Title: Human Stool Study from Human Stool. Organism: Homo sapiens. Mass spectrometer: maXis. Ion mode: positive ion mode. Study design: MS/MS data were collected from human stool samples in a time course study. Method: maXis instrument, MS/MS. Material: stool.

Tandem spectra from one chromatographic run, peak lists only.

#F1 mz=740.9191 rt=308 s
m/z | 111.045 | 133.086 | 155.071 | 175.096 | 177.111 | 199.096 | 243.122 | 261.130 | 287.146 | 305.155 | 331.174 | 349.181 | 393.209 | 437.234 | 481.260 | 525.286 | 569.311 | 613.335
Abundance | 133 | 999 | 163 | 144 | 650 | 143 | 133 | 186 | 191 | 255 | 172 | 300 | 283 | 358 | 350 | 334 | 278 | 139

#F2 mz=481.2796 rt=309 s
m/z | 91.047 | 95.049 | 99.045 | 102.066 | 109.066 | 111.044 | 113.060 | 133.086 | 134.087 | 137.059 | 139.077 | 151.096 | 155.069 | 177.111 | 199.093 | 239.150 | 243.121 | 283.173
Abundance | 125 | 140 | 80 | 89 | 88 | 243 | 202 | 999 | 93 | 253 | 79 | 100 | 126 | 362 | 131 | 85 | 155 | 80

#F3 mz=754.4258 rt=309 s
m/z | 131.070 | 133.086 | 155.070 | 175.096 | 177.112 | 199.094 | 243.122 | 261.133 | 305.156 | 331.174 | 349.182 | 375.201 | 393.208 | 419.226 | 437.233 | 481.261 | 525.287 | 569.315
Abundance | 154 | 999 | 175 | 136 | 540 | 123 | 160 | 244 | 322 | 146 | 378 | 148 | 367 | 166 | 389 | 531 | 438 | 235

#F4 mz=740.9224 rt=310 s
m/z | 111.045 | 131.072 | 133.086 | 137.061 | 155.070 | 175.096 | 177.112 | 199.095 | 243.123 | 287.147 | 349.181 | 375.201 | 393.210 | 419.228 | 437.234 | 481.262 | 525.286 | 569.312
Abundance | 104 | 109 | 999 | 120 | 114 | 122 | 532 | 137 | 160 | 128 | 101 | 103 | 117 | 120 | 135 | 145 | 184 | 147

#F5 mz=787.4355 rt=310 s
m/z | 133.086 | 137.060 | 155.071 | 177.112 | 261.132 | 349.183 | 375.203 | 393.212 | 419.226 | 437.235 | 463.250 | 481.260 | 525.285 | 569.313 | 784.421 | 784.923 | 785.426 | 787.431
Abundance | 265 | 46 | 43 | 203 | 42 | 48 | 40 | 55 | 43 | 56 | 45 | 87 | 67 | 60 | 130 | 124 | 86 | 999

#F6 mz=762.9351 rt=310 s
m/z | 133.086 | 155.070 | 175.095 | 177.112 | 217.104 | 221.139 | 261.131 | 287.148 | 305.156 | 331.174 | 349.183 | 375.201 | 393.208 | 437.234 | 481.262 | 525.285 | 569.313 | 613.340
Abundance | 999 | 113 | 139 | 511 | 103 | 105 | 151 | 135 | 194 | 103 | 224 | 122 | 234 | 285 | 329 | 315 | 249 | 121

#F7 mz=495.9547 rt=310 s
m/z | 99.045 | 111.045 | 113.060 | 125.061 | 133.086 | 134.090 | 135.076 | 137.060 | 139.074 | 155.069 | 177.113 | 195.122 | 199.093 | 287.149 | 349.181 | 375.203 | 437.234 | 481.259
Abundance | 206 | 306 | 167 | 100 | 999 | 102 | 133 | 240 | 106 | 235 | 386 | 159 | 94 | 112 | 120 | 96 | 105 | 155

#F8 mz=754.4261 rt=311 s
m/z | 133.086 | 137.060 | 155.072 | 177.112 | 221.137 | 243.123 | 261.131 | 305.157 | 331.174 | 349.183 | 393.210 | 437.237 | 481.263 | 482.264 | 525.287 | 526.293 | 569.315 | 613.341
Abundance | 999 | 175 | 178 | 525 | 138 | 127 | 367 | 258 | 121 | 368 | 409 | 430 | 468 | 163 | 410 | 132 | 352 | 172

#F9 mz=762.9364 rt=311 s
m/z | 133.087 | 137.059 | 155.071 | 175.096 | 177.112 | 221.137 | 261.129 | 287.148 | 305.156 | 331.176 | 349.183 | 393.210 | 437.235 | 463.254 | 481.261 | 525.289 | 569.314 | 613.342
Abundance | 999 | 114 | 126 | 130 | 479 | 131 | 133 | 125 | 184 | 138 | 203 | 298 | 250 | 106 | 307 | 317 | 244 | 194

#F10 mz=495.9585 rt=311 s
m/z | 99.046 | 111.045 | 113.060 | 133.087 | 137.060 | 139.075 | 155.071 | 157.082 | 175.095 | 177.112 | 181.087 | 195.122 | 199.093 | 239.150 | 243.123 | 283.175 | 437.232 | 481.261
Abundance | 109 | 263 | 125 | 999 | 210 | 104 | 230 | 126 | 125 | 435 | 99 | 121 | 121 | 130 | 108 | 120 | 174 | 178

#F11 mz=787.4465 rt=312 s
m/z | 133.086 | 137.061 | 155.071 | 177.112 | 199.096 | 217.104 | 305.157 | 331.174 | 349.182 | 393.209 | 437.237 | 481.259 | 525.287 | 569.314 | 784.423 | 784.925 | 785.424 | 785.924
Abundance | 999 | 116 | 219 | 574 | 123 | 116 | 129 | 143 | 156 | 217 | 156 | 279 | 211 | 151 | 610 | 562 | 362 | 183

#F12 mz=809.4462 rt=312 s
m/z | 133.086 | 175.096 | 177.112 | 199.094 | 221.138 | 305.157 | 331.175 | 349.181 | 393.210 | 437.235 | 481.262 | 525.286 | 569.311 | 613.336 | 806.434 | 806.939 | 807.434 | 809.445
Abundance | 250 | 37 | 155 | 37 | 31 | 45 | 34 | 56 | 47 | 68 | 69 | 97 | 70 | 33 | 120 | 165 | 68 | 999

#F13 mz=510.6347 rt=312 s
m/z | 99.046 | 111.046 | 113.061 | 124.082 | 131.071 | 133.087 | 134.090 | 137.061 | 155.071 | 177.113 | 195.123 | 199.097 | 243.123 | 261.130 | 287.149 | 331.175 | 437.237 | 481.264
Abundance | 104 | 387 | 168 | 95 | 117 | 999 | 108 | 266 | 201 | 470 | 91 | 114 | 92 | 99 | 145 | 114 | 136 | 111

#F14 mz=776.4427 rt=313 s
m/z | 133.087 | 134.091 | 137.060 | 155.070 | 175.097 | 177.113 | 261.132 | 287.148 | 305.158 | 331.175 | 349.182 | 375.201 | 393.210 | 437.236 | 481.264 | 525.290 | 569.315 | 613.340
Abundance | 999 | 156 | 133 | 189 | 147 | 640 | 159 | 179 | 240 | 146 | 341 | 160 | 419 | 395 | 473 | 454 | 338 | 235

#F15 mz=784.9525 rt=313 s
m/z | 113.061 | 133.087 | 155.071 | 177.113 | 199.098 | 221.138 | 261.132 | 287.151 | 305.158 | 331.177 | 349.183 | 393.210 | 437.236 | 481.263 | 525.290 | 526.296 | 569.317 | 613.344
Abundance | 134 | 999 | 188 | 581 | 139 | 145 | 189 | 171 | 220 | 176 | 389 | 338 | 265 | 377 | 372 | 125 | 276 | 176

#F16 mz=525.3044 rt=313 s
m/z | 99.045 | 111.045 | 113.060 | 131.071 | 133.087 | 137.060 | 155.071 | 177.113 | 199.097 | 217.105 | 233.071 | 243.122 | 261.130 | 305.159 | 349.184 | 393.209 | 437.236 | 481.263
Abundance | 174 | 157 | 180 | 159 | 999 | 153 | 179 | 477 | 179 | 167 | 159 | 180 | 215 | 263 | 222 | 476 | 464 | 722

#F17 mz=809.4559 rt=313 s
m/z | 111.046 | 133.087 | 175.098 | 177.113 | 199.095 | 287.152 | 393.210 | 419.227 | 437.237 | 463.253 | 481.265 | 525.285 | 569.319 | 806.439 | 806.940 | 807.445 | 807.945 | 809.450
Abundance | 44 | 380 | 49 | 214 | 43 | 47 | 56 | 46 | 69 | 50 | 88 | 84 | 60 | 141 | 104 | 70 | 49 | 999

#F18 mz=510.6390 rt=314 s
m/z | 95.052 | 99.045 | 102.070 | 109.066 | 111.046 | 113.061 | 133.088 | 134.091 | 137.060 | 155.071 | 177.113 | 181.088 | 195.123 | 199.097 | 283.181 | 287.151 | 437.240 | 481.268
Abundance | 90 | 110 | 103 | 88 | 227 | 235 | 999 | 99 | 335 | 224 | 497 | 100 | 112 | 112 | 88 | 111 | 104 | 128

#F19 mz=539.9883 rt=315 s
m/z | 99.045 | 111.046 | 113.063 | 133.088 | 134.092 | 137.062 | 155.072 | 177.114 | 221.141 | 239.152 | 243.124 | 305.160 | 349.187 | 393.214 | 437.239 | 481.266 | 482.275 | 525.294
Abundance | 122 | 251 | 127 | 999 | 217 | 155 | 181 | 410 | 130 | 130 | 111 | 171 | 144 | 298 | 272 | 401 | 124 | 247

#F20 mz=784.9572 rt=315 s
m/z | 131.072 | 133.088 | 155.072 | 175.099 | 177.114 | 199.099 | 221.141 | 305.161 | 331.178 | 375.204 | 393.212 | 419.232 | 437.239 | 481.263 | 525.293 | 526.297 | 569.320 | 613.347
Abundance | 116 | 999 | 138 | 156 | 638 | 123 | 125 | 117 | 118 | 117 | 164 | 148 | 173 | 187 | 211 | 113 | 213 | 132

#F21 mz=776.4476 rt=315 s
m/z | 133.088 | 137.060 | 155.072 | 177.114 | 199.095 | 221.137 | 243.122 | 305.160 | 349.185 | 375.208 | 393.212 | 437.240 | 438.246 | 481.266 | 525.291 | 526.298 | 569.319 | 613.342
Abundance | 999 | 162 | 213 | 616 | 145 | 199 | 165 | 296 | 340 | 188 | 343 | 353 | 195 | 449 | 455 | 179 | 379 | 284

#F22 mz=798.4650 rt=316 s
m/z | 133.088 | 155.073 | 177.115 | 217.109 | 221.142 | 243.126 | 261.135 | 305.161 | 349.189 | 393.215 | 437.244 | 481.270 | 482.275 | 525.296 | 526.301 | 569.323 | 570.329 | 613.352
Abundance | 999 | 148 | 552 | 138 | 158 | 142 | 237 | 275 | 256 | 221 | 300 | 403 | 136 | 442 | 133 | 293 | 137 | 187

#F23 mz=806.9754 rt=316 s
m/z | 133.089 | 137.063 | 144.080 | 155.074 | 177.115 | 221.141 | 261.136 | 287.155 | 305.163 | 349.189 | 375.204 | 393.216 | 437.243 | 481.269 | 525.298 | 526.303 | 569.323 | 613.351
Abundance | 999 | 134 | 154 | 161 | 597 | 131 | 133 | 218 | 281 | 249 | 133 | 283 | 360 | 417 | 328 | 161 | 279 | 197

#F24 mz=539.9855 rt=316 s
m/z | 99.047 | 111.047 | 133.089 | 137.061 | 155.073 | 177.115 | 195.125 | 221.142 | 233.074 | 261.133 | 305.161 | 349.190 | 393.217 | 419.227 | 437.243 | 481.267 | 482.271 | 525.297
Abundance | 137 | 152 | 999 | 257 | 244 | 540 | 115 | 110 | 176 | 131 | 204 | 180 | 238 | 109 | 368 | 444 | 150 | 358

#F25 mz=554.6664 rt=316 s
m/z | 91.050 | 102.070 | 111.047 | 113.066 | 133.089 | 134.092 | 137.063 | 155.073 | 175.098 | 177.114 | 195.123 | 233.071 | 261.133 | 349.189 | 393.215 | 437.242 | 481.269 | 525.297
Abundance | 94 | 105 | 165 | 79 | 999 | 106 | 209 | 97 | 81 | 470 | 93 | 87 | 130 | 149 | 256 | 156 | 239 | 281

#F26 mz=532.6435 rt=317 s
m/z | 111.048 | 133.088 | 137.063 | 155.073 | 177.115 | 261.134 | 305.161 | 349.188 | 375.205 | 393.215 | 437.243 | 438.242 | 481.270 | 482.268 | 525.296 | 526.304 | 530.616 | 530.954
Abundance | 164 | 999 | 169 | 181 | 476 | 374 | 396 | 526 | 211 | 681 | 791 | 231 | 988 | 291 | 821 | 361 | 202 | 278

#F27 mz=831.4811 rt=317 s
m/z | 133.090 | 175.101 | 177.116 | 221.143 | 305.163 | 349.189 | 393.219 | 437.245 | 463.265 | 481.272 | 525.301 | 569.328 | 613.353 | 657.385 | 828.467 | 828.972 | 829.469 | 831.477
Abundance | 165 | 25 | 96 | 23 | 30 | 36 | 40 | 50 | 25 | 48 | 64 | 43 | 27 | 29 | 116 | 107 | 91 | 999

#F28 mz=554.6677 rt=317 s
m/z | 111.048 | 113.063 | 133.089 | 144.080 | 155.073 | 175.098 | 177.116 | 217.110 | 233.075 | 261.135 | 305.163 | 349.188 | 393.217 | 437.246 | 481.273 | 482.275 | 525.300 | 526.302
Abundance | 209 | 112 | 999 | 166 | 107 | 106 | 335 | 114 | 111 | 138 | 154 | 183 | 309 | 477 | 314 | 110 | 304 | 152

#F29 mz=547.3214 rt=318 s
m/z | 133.089 | 155.074 | 177.117 | 217.107 | 233.072 | 261.135 | 305.164 | 349.191 | 393.217 | 394.224 | 437.246 | 463.264 | 481.273 | 482.276 | 525.300 | 526.301 | 545.299 | 545.631
Abundance | 999 | 157 | 323 | 229 | 202 | 326 | 365 | 451 | 438 | 167 | 859 | 166 | 800 | 249 | 572 | 208 | 346 | 229

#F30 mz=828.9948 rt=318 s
m/z | 133.090 | 137.063 | 155.075 | 175.100 | 177.117 | 217.109 | 287.153 | 305.164 | 331.181 | 349.190 | 375.208 | 393.218 | 437.246 | 481.273 | 525.300 | 526.303 | 569.327 | 613.354
Abundance | 999 | 170 | 170 | 179 | 638 | 174 | 152 | 241 | 151 | 195 | 148 | 257 | 360 | 471 | 413 | 207 | 374 | 291

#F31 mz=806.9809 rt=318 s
m/z | 133.090 | 137.064 | 155.073 | 175.099 | 177.116 | 178.121 | 199.101 | 221.141 | 243.129 | 287.155 | 331.183 | 375.211 | 393.220 | 419.238 | 437.249 | 525.303 | 569.325 | 613.356
Abundance | 999 | 104 | 111 | 178 | 660 | 113 | 110 | 200 | 145 | 102 | 104 | 127 | 177 | 108 | 127 | 214 | 189 | 104

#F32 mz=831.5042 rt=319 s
m/z | 133.094 | 155.078 | 175.104 | 177.121 | 221.150 | 305.172 | 349.200 | 393.227 | 437.258 | 481.288 | 525.315 | 569.341 | 613.373 | 657.394 | 828.492 | 828.994 | 829.495 | 831.500
Abundance | 244 | 36 | 33 | 132 | 33 | 38 | 40 | 56 | 58 | 59 | 105 | 72 | 37 | 33 | 75 | 130 | 75 | 999

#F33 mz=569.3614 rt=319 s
m/z | 91.054 | 111.050 | 131.078 | 133.093 | 137.066 | 155.078 | 166.097 | 175.107 | 177.120 | 199.107 | 261.145 | 305.171 | 331.190 | 349.200 | 393.230 | 437.259 | 481.286 | 525.312
Abundance | 107 | 124 | 94 | 999 | 138 | 141 | 96 | 97 | 544 | 114 | 115 | 124 | 106 | 197 | 112 | 215 | 275 | 238

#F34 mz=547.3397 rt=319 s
m/z | 111.051 | 133.093 | 137.068 | 177.120 | 261.143 | 305.173 | 306.173 | 349.200 | 393.228 | 437.258 | 438.255 | 481.288 | 482.284 | 505.278 | 525.315 | 526.316 | 545.311 | 545.649
Abundance | 177 | 999 | 230 | 566 | 193 | 278 | 157 | 347 | 588 | 753 | 282 | 845 | 215 | 171 | 703 | 238 | 160 | 234

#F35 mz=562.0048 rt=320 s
m/z | 111.052 | 133.094 | 137.067 | 177.121 | 199.106 | 243.131 | 261.145 | 305.172 | 349.202 | 393.229 | 437.259 | 438.264 | 481.285 | 482.289 | 525.315 | 559.990 | 560.324 | 561.997
Abundance | 186 | 995 | 223 | 505 | 215 | 223 | 262 | 335 | 487 | 439 | 754 | 254 | 878 | 233 | 999 | 577 | 447 | 446

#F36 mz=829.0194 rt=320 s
m/z | 131.079 | 133.093 | 155.078 | 175.106 | 177.121 | 243.132 | 261.143 | 287.164 | 305.173 | 331.193 | 349.202 | 393.229 | 437.258 | 481.285 | 525.313 | 526.321 | 569.342 | 613.373
Abundance | 128 | 999 | 121 | 145 | 655 | 130 | 126 | 118 | 205 | 127 | 178 | 239 | 183 | 221 | 210 | 143 | 285 | 136

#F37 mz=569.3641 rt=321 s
m/z | 111.051 | 113.067 | 133.095 | 137.069 | 155.080 | 175.109 | 177.124 | 199.109 | 243.135 | 261.145 | 305.176 | 349.203 | 393.233 | 437.263 | 481.292 | 482.297 | 525.324 | 526.326
Abundance | 185 | 112 | 999 | 205 | 178 | 135 | 496 | 112 | 132 | 108 | 145 | 303 | 305 | 357 | 446 | 108 | 458 | 143

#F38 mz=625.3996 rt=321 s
m/z | 289.172 | 301.173 | 302.177 | 303.188 | 329.170 | 330.175 | 343.188 | 344.195 | 345.197 | 466.263 | 468.279 | 469.283 | 470.286 | 500.306 | 593.371 | 594.374 | 595.377 | 625.399
Abundance | 34 | 160 | 36 | 29 | 84 | 23 | 152 | 509 | 133 | 26 | 999 | 356 | 71 | 23 | 647 | 301 | 56 | 30

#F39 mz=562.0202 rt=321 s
m/z | 111.052 | 133.095 | 137.068 | 155.078 | 177.123 | 199.110 | 261.147 | 305.175 | 349.205 | 393.235 | 394.236 | 437.262 | 481.292 | 482.291 | 525.321 | 526.326 | 559.996 | 560.334
Abundance | 159 | 999 | 175 | 182 | 489 | 159 | 249 | 259 | 432 | 566 | 171 | 713 | 796 | 183 | 736 | 137 | 204 | 442

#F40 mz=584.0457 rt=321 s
m/z | 99.051 | 111.053 | 113.068 | 131.080 | 133.095 | 134.099 | 137.069 | 155.081 | 177.123 | 305.177 | 349.204 | 393.234 | 437.263 | 481.291 | 482.294 | 525.322 | 526.325 | 569.354
Abundance | 86 | 77 | 111 | 79 | 999 | 104 | 136 | 93 | 465 | 121 | 136 | 134 | 232 | 221 | 82 | 242 | 93 | 185

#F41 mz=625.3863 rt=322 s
m/z | 180.108 | 285.171 | 289.166 | 301.168 | 302.169 | 329.164 | 343.179 | 344.187 | 345.191 | 466.249 | 467.257 | 468.269 | 469.273 | 470.276 | 593.358 | 594.362 | 595.364 | 625.384
Abundance | 30 | 24 | 44 | 169 | 28 | 62 | 182 | 448 | 110 | 25 | 28 | 999 | 361 | 70 | 652 | 281 | 74 | 25

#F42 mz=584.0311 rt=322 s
m/z | 111.050 | 113.064 | 133.092 | 137.065 | 155.076 | 175.104 | 177.120 | 221.147 | 261.142 | 305.167 | 349.198 | 393.225 | 394.230 | 437.254 | 481.282 | 525.311 | 569.335 | 570.339
Abundance | 139 | 154 | 999 | 122 | 167 | 109 | 407 | 120 | 122 | 108 | 199 | 272 | 123 | 325 | 312 | 362 | 286 | 160

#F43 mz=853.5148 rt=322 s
m/z | 113.063 | 133.092 | 137.065 | 175.104 | 177.119 | 221.149 | 283.189 | 287.160 | 331.187 | 393.223 | 437.253 | 481.279 | 525.311 | 569.337 | 657.387 | 850.502 | 851.000 | 853.507
Abundance | 49 | 558 | 60 | 48 | 305 | 62 | 61 | 48 | 52 | 50 | 49 | 95 | 66 | 74 | 51 | 59 | 140 | 999

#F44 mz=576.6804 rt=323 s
m/z | 111.050 | 113.064 | 133.092 | 177.119 | 217.112 | 221.148 | 261.141 | 305.170 | 349.196 | 393.227 | 437.254 | 481.282 | 525.311 | 526.312 | 569.337 | 570.339 | 574.664 | 574.997
Abundance | 198 | 180 | 999 | 538 | 184 | 183 | 207 | 289 | 289 | 467 | 739 | 817 | 804 | 218 | 607 | 181 | 416 | 645

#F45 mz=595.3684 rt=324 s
m/z | 126.096 | 166.092 | 180.108 | 343.176 | 344.184 | 345.193 | 346.195 | 468.263 | 469.270 | 470.281 | 471.283 | 472.285 | 593.353 | 595.369
Abundance | 24 | 41 | 31 | 81 | 195 | 578 | 123 | 25 | 31 | 999 | 268 | 45 | 38 | 726

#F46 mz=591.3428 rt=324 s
m/z | 133.090 | 166.092 | 180.107 | 343.176 | 344.183 | 345.192 | 349.193 | 437.250 | 468.263 | 469.270 | 470.280 | 481.277 | 525.304 | 569.329 | 589.332 | 589.666 | 591.336
Abundance | 35 | 46 | 21 | 294 | 458 | 577 | 22 | 27 | 73 | 71 | 999 | 35 | 31 | 25 | 41 | 34 | 70

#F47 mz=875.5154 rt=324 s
m/z | 111.048 | 133.091 | 137.064 | 175.100 | 177.118 | 221.147 | 269.143 | 349.198 | 393.221 | 437.250 | 481.278 | 525.306 | 569.334 | 613.359 | 872.504 | 873.006 | 873.499 | 875.511
Abundance | 47 | 298 | 39 | 45 | 166 | 57 | 35 | 41 | 44 | 45 | 51 | 57 | 74 | 52 | 37 | 90 | 36 | 999

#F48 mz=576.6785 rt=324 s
m/z | 111.048 | 113.063 | 133.090 | 137.066 | 144.077 | 155.074 | 177.117 | 261.141 | 305.167 | 349.191 | 393.223 | 437.248 | 481.274 | 525.303 | 526.302 | 569.334 | 574.652 | 574.986
Abundance | 211 | 260 | 999 | 201 | 205 | 179 | 627 | 222 | 385 | 356 | 553 | 532 | 552 | 714 | 293 | 749 | 226 | 224

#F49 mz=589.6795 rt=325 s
m/z | 133.090 | 177.119 | 261.138 | 305.168 | 343.175 | 344.183 | 345.189 | 349.195 | 393.222 | 437.248 | 466.244 | 468.262 | 469.268 | 470.279 | 481.276 | 482.282 | 525.304 | 569.329
Abundance | 186 | 163 | 58 | 51 | 999 | 979 | 166 | 92 | 120 | 106 | 49 | 201 | 187 | 282 | 176 | 55 | 160 | 118

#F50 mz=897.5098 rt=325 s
m/z | 133.087 | 155.071 | 175.098 | 177.114 | 178.113 | 219.125 | 221.139 | 349.187 | 437.244 | 481.265 | 525.289 | 569.318 | 613.349 | 657.371 | 894.492 | 894.997 | 895.497 | 897.507
Abundance | 233 | 47 | 51 | 147 | 36 | 44 | 37 | 62 | 54 | 45 | 59 | 47 | 45 | 42 | 75 | 139 | 95 | 999

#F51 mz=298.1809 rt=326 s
m/z | 124.078 | 126.093 | 152.073 | 166.088 | 178.088 | 180.104 | 198.117 | 211.125 | 212.133 | 213.141 | 225.141 | 226.147 | 270.137 | 271.147 | 272.153 | 273.158 | 285.163 | 286.168
Abundance | 246 | 434 | 187 | 665 | 236 | 282 | 125 | 434 | 283 | 390 | 331 | 207 | 185 | 162 | 279 | 130 | 999 | 186

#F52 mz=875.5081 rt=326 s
m/z | 131.072 | 133.088 | 134.090 | 137.062 | 175.096 | 177.114 | 195.123 | 221.141 | 243.123 | 283.177 | 305.155 | 327.203 | 375.202 | 525.293 | 569.317 | 595.326 | 872.490 | 872.988
Abundance | 113 | 999 | 125 | 121 | 184 | 532 | 98 | 135 | 108 | 120 | 106 | 97 | 133 | 111 | 102 | 111 | 124 | 175

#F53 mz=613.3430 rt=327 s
m/z | 111.042 | 133.084 | 137.057 | 155.067 | 177.109 | 221.133 | 243.114 | 261.126 | 287.145 | 305.151 | 349.173 | 393.202 | 437.225 | 481.253 | 482.258 | 492.241 | 525.277 | 569.299
Abundance | 222 | 999 | 134 | 154 | 445 | 114 | 116 | 120 | 118 | 151 | 162 | 201 | 240 | 355 | 119 | 128 | 324 | 352

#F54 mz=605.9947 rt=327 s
m/z | 133.084 | 144.074 | 155.068 | 177.108 | 217.096 | 261.125 | 287.141 | 305.149 | 349.176 | 393.200 | 437.228 | 481.251 | 525.277 | 526.285 | 569.303 | 570.310 | 603.980 | 604.305
Abundance | 999 | 256 | 161 | 491 | 185 | 189 | 161 | 327 | 278 | 527 | 453 | 620 | 572 | 252 | 616 | 162 | 470 | 466

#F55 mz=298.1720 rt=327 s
m/z | 122.093 | 126.088 | 152.068 | 166.083 | 178.084 | 180.099 | 197.103 | 198.110 | 211.118 | 212.128 | 213.132 | 225.135 | 226.139 | 257.120 | 271.136 | 272.146 | 285.152 | 286.160
Abundance | 186 | 334 | 347 | 986 | 176 | 306 | 196 | 194 | 258 | 240 | 401 | 314 | 178 | 163 | 238 | 344 | 999 | 232

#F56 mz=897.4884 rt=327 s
m/z | 131.067 | 133.084 | 175.092 | 177.108 | 199.088 | 221.133 | 327.193 | 371.222 | 375.191 | 437.234 | 481.254 | 525.279 | 569.302 | 613.328 | 657.355 | 894.976 | 895.474 | 897.484
Abundance | 71 | 436 | 55 | 346 | 55 | 89 | 105 | 60 | 77 | 61 | 91 | 86 | 99 | 97 | 61 | 77 | 73 | 999

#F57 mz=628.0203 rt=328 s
m/z | 133.084 | 155.069 | 177.109 | 301.148 | 343.158 | 344.166 | 345.170 | 393.200 | 437.227 | 468.239 | 469.242 | 481.254 | 525.275 | 569.303 | 593.322 | 594.323 | 595.330 | 613.332
Abundance | 606 | 87 | 227 | 161 | 134 | 419 | 101 | 123 | 180 | 999 | 333 | 148 | 158 | 125 | 628 | 410 | 87 | 109

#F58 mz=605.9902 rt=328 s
m/z | 99.043 | 133.082 | 137.056 | 177.106 | 217.095 | 221.134 | 349.170 | 375.187 | 393.197 | 437.221 | 481.245 | 525.270 | 526.270 | 551.290 | 569.295 | 570.295 | 603.974 | 604.300
Abundance | 188 | 999 | 233 | 493 | 177 | 213 | 307 | 192 | 498 | 615 | 603 | 693 | 277 | 174 | 563 | 194 | 186 | 307

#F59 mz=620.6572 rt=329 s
m/z | 113.055 | 133.082 | 144.073 | 177.106 | 305.145 | 349.171 | 393.195 | 437.221 | 468.235 | 481.245 | 525.269 | 526.276 | 569.292 | 593.316 | 613.319 | 618.306 | 618.643 | 618.975
Abundance | 236 | 999 | 237 | 632 | 323 | 311 | 460 | 569 | 354 | 972 | 828 | 235 | 736 | 497 | 520 | 215 | 934 | 810

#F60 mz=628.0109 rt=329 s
m/z | 133.082 | 177.106 | 301.143 | 329.139 | 343.153 | 344.161 | 345.164 | 393.195 | 468.234 | 469.238 | 470.240 | 481.242 | 525.271 | 569.293 | 593.314 | 594.316 | 595.316 | 613.319
Abundance | 441 | 176 | 189 | 110 | 158 | 465 | 111 | 110 | 999 | 481 | 116 | 129 | 199 | 192 | 789 | 419 | 116 | 144

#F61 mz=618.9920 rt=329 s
m/z | 133.083 | 177.107 | 190.076 | 202.077 | 217.093 | 233.061 | 305.144 | 349.173 | 393.196 | 437.221 | 438.223 | 481.243 | 492.228 | 525.271 | 526.277 | 569.294 | 613.317 | 617.309
Abundance | 999 | 811 | 399 | 296 | 295 | 276 | 353 | 496 | 546 | 920 | 288 | 896 | 501 | 850 | 303 | 849 | 685 | 798

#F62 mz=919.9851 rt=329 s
m/z | 131.065 | 133.082 | 134.085 | 137.054 | 155.067 | 177.106 | 195.114 | 221.135 | 327.186 | 331.163 | 393.193 | 437.221 | 481.245 | 613.318 | 916.461 | 917.476 | 917.979 | 919.980
Abundance | 64 | 521 | 144 | 76 | 67 | 382 | 66 | 121 | 121 | 63 | 70 | 106 | 95 | 87 | 95 | 128 | 66 | 999

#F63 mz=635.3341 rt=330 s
m/z | 111.042 | 133.083 | 144.075 | 177.107 | 261.124 | 277.088 | 349.170 | 393.197 | 437.221 | 438.232 | 481.248 | 525.273 | 526.272 | 569.299 | 613.322 | 633.320 | 633.657 | 635.326
Abundance | 179 | 795 | 233 | 581 | 188 | 220 | 324 | 311 | 696 | 229 | 637 | 690 | 241 | 685 | 297 | 915 | 921 | 999

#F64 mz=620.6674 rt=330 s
m/z | 133.082 | 144.073 | 177.107 | 305.149 | 349.173 | 393.201 | 437.225 | 468.234 | 481.248 | 482.255 | 525.270 | 569.299 | 570.296 | 593.316 | 613.321 | 614.324 | 618.651 | 618.977
Abundance | 999 | 193 | 575 | 240 | 272 | 503 | 417 | 798 | 637 | 248 | 818 | 644 | 254 | 454 | 495 | 188 | 365 | 267

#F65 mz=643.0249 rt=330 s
m/z | 102.067 | 131.068 | 133.083 | 137.057 | 144.074 | 155.065 | 177.107 | 221.132 | 257.181 | 303.194 | 331.167 | 349.172 | 393.198 | 481.250 | 525.273 | 569.299 | 602.295 | 613.323
Abundance | 120 | 119 | 999 | 192 | 118 | 217 | 495 | 125 | 114 | 119 | 143 | 155 | 288 | 278 | 410 | 350 | 139 | 225

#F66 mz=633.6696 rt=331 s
m/z | 99.042 | 133.082 | 166.085 | 177.107 | 217.098 | 287.140 | 305.148 | 349.172 | 375.189 | 393.200 | 437.220 | 438.229 | 481.249 | 482.256 | 525.272 | 569.298 | 613.323 | 614.328
Abundance | 174 | 999 | 234 | 664 | 257 | 394 | 424 | 456 | 189 | 448 | 537 | 245 | 628 | 193 | 735 | 692 | 482 | 180

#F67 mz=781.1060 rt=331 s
m/z | 117.091 | 133.083 | 134.086 | 137.055 | 177.107 | 178.111 | 195.116 | 217.099 | 221.133 | 239.141 | 283.167 | 327.191 | 349.172 | 371.220 | 393.199 | 415.246 | 437.222 | 570.305
Abundance | 99 | 999 | 98 | 202 | 704 | 153 | 132 | 135 | 114 | 133 | 183 | 102 | 112 | 160 | 105 | 145 | 152 | 103

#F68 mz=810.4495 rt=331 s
m/z | 113.057 | 131.066 | 133.082 | 137.057 | 175.091 | 177.106 | 221.130 | 239.141 | 283.165 | 305.145 | 327.191 | 349.171 | 371.214 | 393.195 | 415.241 | 437.223 | 481.241 | 525.272
Abundance | 122 | 137 | 999 | 153 | 166 | 531 | 123 | 133 | 107 | 98 | 138 | 125 | 147 | 170 | 114 | 186 | 204 | 111

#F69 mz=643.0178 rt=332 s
m/z | 113.056 | 131.067 | 133.082 | 137.056 | 144.072 | 155.064 | 166.083 | 177.106 | 199.092 | 349.172 | 393.194 | 437.220 | 481.247 | 525.271 | 526.273 | 569.290 | 570.299 | 613.320
Abundance | 170 | 124 | 999 | 121 | 164 | 152 | 146 | 602 | 120 | 169 | 211 | 262 | 348 | 373 | 194 | 376 | 140 | 236

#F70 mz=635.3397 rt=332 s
m/z | 133.082 | 134.083 | 137.054 | 144.071 | 177.106 | 221.131 | 305.148 | 349.172 | 393.194 | 437.220 | 481.244 | 482.245 | 525.271 | 526.272 | 569.294 | 613.319 | 633.316 | 633.646
Abundance | 999 | 223 | 288 | 278 | 644 | 249 | 399 | 415 | 453 | 591 | 589 | 263 | 738 | 364 | 910 | 506 | 428 | 397

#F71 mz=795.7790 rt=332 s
m/z | 131.068 | 133.082 | 134.088 | 137.057 | 155.065 | 175.089 | 177.106 | 221.130 | 239.143 | 265.153 | 283.162 | 327.190 | 349.175 | 371.213 | 393.197 | 481.246 | 525.276 | 569.288
Abundance | 76 | 999 | 96 | 99 | 85 | 101 | 781 | 123 | 107 | 75 | 161 | 73 | 72 | 155 | 136 | 72 | 88 | 100

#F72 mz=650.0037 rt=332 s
m/z | 120.077 | 133.081 | 137.055 | 177.107 | 305.146 | 349.168 | 393.194 | 437.220 | 481.243 | 525.273 | 526.273 | 567.281 | 569.297 | 570.293 | 613.317 | 647.993 | 648.322 | 649.999
Abundance | 172 | 775 | 192 | 354 | 225 | 283 | 251 | 307 | 434 | 630 | 170 | 202 | 468 | 225 | 566 | 776 | 699 | 999

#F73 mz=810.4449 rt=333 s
m/z | 113.057 | 131.066 | 133.081 | 134.085 | 137.052 | 175.089 | 177.105 | 178.108 | 221.129 | 239.142 | 283.162 | 327.189 | 371.211 | 415.238 | 437.220 | 481.244 | 569.285 | 613.313
Abundance | 147 | 157 | 999 | 151 | 102 | 139 | 488 | 98 | 163 | 103 | 159 | 177 | 159 | 107 | 184 | 109 | 90 | 103

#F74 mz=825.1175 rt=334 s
m/z | 113.056 | 131.067 | 133.081 | 175.089 | 177.104 | 221.128 | 239.140 | 283.163 | 305.146 | 327.187 | 371.212 | 393.193 | 415.233 | 437.215 | 459.261 | 481.239 | 525.265 | 569.287
Abundance | 77 | 138 | 999 | 94 | 493 | 130 | 110 | 78 | 104 | 127 | 123 | 115 | 123 | 101 | 86 | 88 | 110 | 102
